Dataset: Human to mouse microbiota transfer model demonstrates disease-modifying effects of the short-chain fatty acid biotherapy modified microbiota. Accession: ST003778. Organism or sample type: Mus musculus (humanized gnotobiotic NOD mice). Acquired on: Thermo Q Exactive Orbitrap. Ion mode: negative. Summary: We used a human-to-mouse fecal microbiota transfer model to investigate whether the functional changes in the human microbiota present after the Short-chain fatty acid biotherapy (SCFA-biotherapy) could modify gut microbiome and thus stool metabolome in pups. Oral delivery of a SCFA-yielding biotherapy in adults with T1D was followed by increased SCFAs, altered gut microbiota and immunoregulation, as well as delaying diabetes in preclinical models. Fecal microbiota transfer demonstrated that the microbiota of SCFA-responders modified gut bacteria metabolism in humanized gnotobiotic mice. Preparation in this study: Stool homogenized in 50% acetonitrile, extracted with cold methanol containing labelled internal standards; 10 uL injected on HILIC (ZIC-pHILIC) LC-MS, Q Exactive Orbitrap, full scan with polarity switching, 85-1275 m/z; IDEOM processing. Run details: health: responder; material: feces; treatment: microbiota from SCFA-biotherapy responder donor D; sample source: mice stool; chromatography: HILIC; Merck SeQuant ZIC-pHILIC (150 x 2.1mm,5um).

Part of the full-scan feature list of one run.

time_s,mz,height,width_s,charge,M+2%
306,359.125,4.1e5,17,-,-
306,159.103,4.0e5,7,-,-
306,239.093,4.0e5,16,-,-
306,315.099,4.0e5,26,-,-
307,281.115,8.4e5,20,-,-
307,237.060,7.7e5,25,-,-
307,312.121,5.8e5,20,-,-
307,254.067,5.6e5,26,-,-
307,476.278,5.4e5,24,-,-
307,279.100,4.4e5,24,-,-
307,183.102,4.1e5,5,-,-
307,113.024,4.0e5,12,-,-
307,143.071,3.8e5,6,-,-
307,338.124,3.4e5,16,-,-
307,421.259,3.1e5,5,-,-
308,131.071,2.3e6,24,-,-
308,364.185,4.3e5,6,-,-
308,455.353,4.2e5,45,-,-
308,348.140,4.1e5,10,-,-
308,304.615,4.0e5,28,-,-
308,243.135,3.2e5,9,-,-
309,196.094,4.2e5,5,-,-
309,328.188,4.2e5,17,-,-
309,556.325,4.2e5,26,-,-
309,218.047,3.9e5,27,-,-
309,263.071,3.7e5,5,-,-
310,328.152,7.2e5,40,-,-
310,348.166,6.4e5,23,-,-
310,377.218,6.4e5,25,-,-
310,226.108,6.1e5,24,-,-
310,342.114,5.2e5,29,-,-
310,259.119,4.1e5,26,-,-
310,327.120,3.7e5,33,-,-
310,206.082,3.5e5,10,-,-
310,202.108,3.4e5,5,-,-
310,192.067,7.8e5,34,-,-
310,245.114,6.5e5,24,-,-
310,314.110,4.1e5,45,-,-
310,283.118,3.5e5,6,-,-
310,143.108,3.3e5,33,-,-
310,284.078,3.2e5,15,-,-
311,554.140,1.1e6,27,-,-
311,304.069,7.4e5,31,-,-
311,478.293,4.6e5,31,-,-
311,307.071,4.3e5,30,-,-
311,410.229,4.0e5,45,-,-
311,235.170,3.7e5,28,-,-
311,352.104,3.4e5,32,-,-
312,375.178,1.3e6,31,-,-
312,351.108,3.7e5,29,-,-
312,380.179,3.4e5,28,-,-
312,440.268,3.3e5,33,-,-
313,315.145,7.1e5,29,-,-
313,472.351,4.6e5,55,-,-
313,280.118,3.5e5,25,-,-
314,322.142,7.5e5,25,-,-
314,359.146,6.0e5,28,-,-
314,215.104,5.5e5,31,-,-
314,331.151,5.1e5,20,-,-
314,250.108,3.5e5,13,-,-
314,182.028,3.4e5,30,-,-
314,197.082,3.3e5,16,-,-
314,440.205,3.1e5,5,-,-
315,114.069,1.9e6,30,-,-
315,597.145,5.0e5,74,-,-
315,267.099,4.1e5,6,-,-
315,252.135,4.0e5,20,-,-
315,265.120,3.5e5,44,-,-
315,365.196,3.5e5,9,-,-
315,216.088,3.3e5,33,-,-
315,191.057,3.2e5,12,-,-
316,219.175,5.8e5,37,-,-
316,367.162,4.9e5,15,-,-
317,244.083,1.3e6,35,-,-
317,241.108,4.2e5,16,-,-
317,285.098,3.3e5,37,-,-
318,302.172,5.0e5,18,-,-
318,302.069,3.5e5,12,-,-
318,287.128,3.4e5,13,-,-
318,412.154,3.3e5,14,-,-
318,397.172,3.1e5,5,-,-
319,103.040,2.0e6,73,-,-
319,376.181,4.5e5,20,-,-
319,150.056,3.1e5,11,-,-
320,412.179,3.3e5,7,-,-
321,230.148,7.1e5,25,-,-
321,361.162,5.2e5,21,-,-
321,267.123,4.6e5,35,-,-
321,247.155,3.7e5,22,-,-
321,202.018,3.6e5,38,-,-
321,475.371,7.0e5,62,-,-
321,305.106,4.6e5,25,-,-
321,563.153,4.6e5,50,-,-
321,322.275,3.2e5,8,-,-
321,351.181,3.2e5,7,-,-
323,516.286,5.0e5,27,-,-
323,169.098,3.5e5,35,-,-
323,422.266,3.1e5,5,-,-
324,123.902,6.2e5,89,-,-
324,319.131,4.2e5,45,-,-
325,459.375,6.6e5,59,-,-
326,125.900,4.9e5,28,-,-
326,298.093,3.1e5,17,-,-
328,277.156,3.2e5,16,-,-
328,269.015,3.1e5,10,-,-
328,150.020,3.1e5,20,-,-
329,232.119,3.5e5,26,-,-
331,90.971,3.3e5,19,-,-
331,376.152,3.2e5,20,-,-
333,166.055,9.9e5,93,-,-
338,515.122,4.9e5,42,-,-
338,202.108,3.1e5,17,-,-
339,302.135,3.7e5,16,-,-
341,243.171,6.6e5,25,-,-
345,491.366,5.0e5,63,-,-
345,457.335,3.2e5,26,-,-
346,519.367,3.4e5,41,-,-
347,275.114,4.3e5,30,-,-
347,346.094,3.6e5,25,-,-
347,283.062,3.3e5,44,-,-
348,287.023,3.1e5,12,-,-
348,257.081,3.1e5,27,-,-
350,405.049,9.8e5,70,-,-
350,195.030,9.7e5,26,-,-
350,517.353,9.6e5,51,-,-
350,535.363,6.7e5,63,-,-
350,304.118,4.9e5,30,-,-
350,261.077,3.1e5,28,-,-
351,301.144,1.5e6,22,1,-
351,385.092,6.4e5,13,-,-
351,605.405,5.0e5,57,-,-
352,299.056,4.3e5,21,-,-
352,265.037,3.7e5,26,-,-
353,167.020,3.3e5,10,-,-
354,267.030,1.4e6,38,1,-
354,272.093,1.1e6,16,-,-
354,315.099,8.6e5,11,-,-
354,287.128,7.7e5,16,-,-
354,273.098,4.2e5,71,-,-
354,347.077,3.7e5,44,-,-
354,411.238,3.5e5,25,-,-
355,293.067,2.3e6,17,-,-
355,203.129,2.1e6,6,-,-
355,379.212,1.6e6,14,1,-
355,269.015,5.8e5,33,-,-
355,425.218,5.3e5,12,-,-
355,356.183,4.7e5,11,-,-
355,315.182,4.6e5,12,-,-
355,314.068,3.8e5,15,-,-
355,425.290,3.7e5,7,-,-
356,229.156,2.8e6,7,-,-
356,115.076,1.5e6,7,-,-
356,324.157,1.5e6,8,-,-
356,337.092,1.2e6,13,-,-
356,243.125,1.2e6,77,-,-
356,216.033,1.2e6,7,-,-
356,299.128,1.1e6,12,-,-
356,273.171,9.9e5,12,-,-
356,138.056,9.9e5,10,-,-
356,365.233,8.2e5,14,-,-
356,330.203,7.8e5,8,-,-
356,349.093,7.5e5,9,-,-
356,301.056,6.6e5,16,-,-
356,465.322,6.4e5,9,-,-
356,144.045,5.2e5,38,-,-
356,332.115,5.1e5,14,-,-
356,255.160,5.1e5,7,-,-
356,135.971,4.5e5,15,-,-
356,375.274,4.3e5,9,-,-
356,149.061,4.3e5,17,-,-
356,257.176,3.8e5,5,-,-
356,288.088,3.7e5,40,-,-
357,129.056,3.1e6,7,-,-
357,349.140,2.6e6,9,1,-
357,303.089,2.2e6,6,-,-
357,209.082,2.0e6,8,-,-
357,172.110,1.8e6,6,-,-
357,305.125,1.6e6,14,-,-
357,298.142,1.1e6,9,-,-
357,377.087,8.0e5,21,-,-
357,370.095,7.2e5,9,-,-
357,300.193,7.1e5,6,-,-
357,324.108,6.9e5,39,-,-
357,280.082,6.8e5,17,-,-
357,358.141,6.4e5,9,-,-
357,291.108,6.0e5,8,-,-
357,150.097,6.0e5,5,-,-
357,318.098,5.9e5,15,-,-
357,376.103,5.6e5,37,-,-
357,405.157,5.6e5,6,-,-
357,298.070,5.5e5,25,-,-
357,195.086,5.0e5,7,-,-
357,283.119,4.6e5,12,-,-
357,332.079,4.5e5,10,-,-
357,335.078,4.1e5,8,-,-
357,301.119,4.0e5,8,-,-
357,357.214,3.5e5,5,-,-
357,243.101,3.4e5,15,-,-
357,305.087,3.3e5,9,-,-
357,315.071,3.1e5,39,-,-
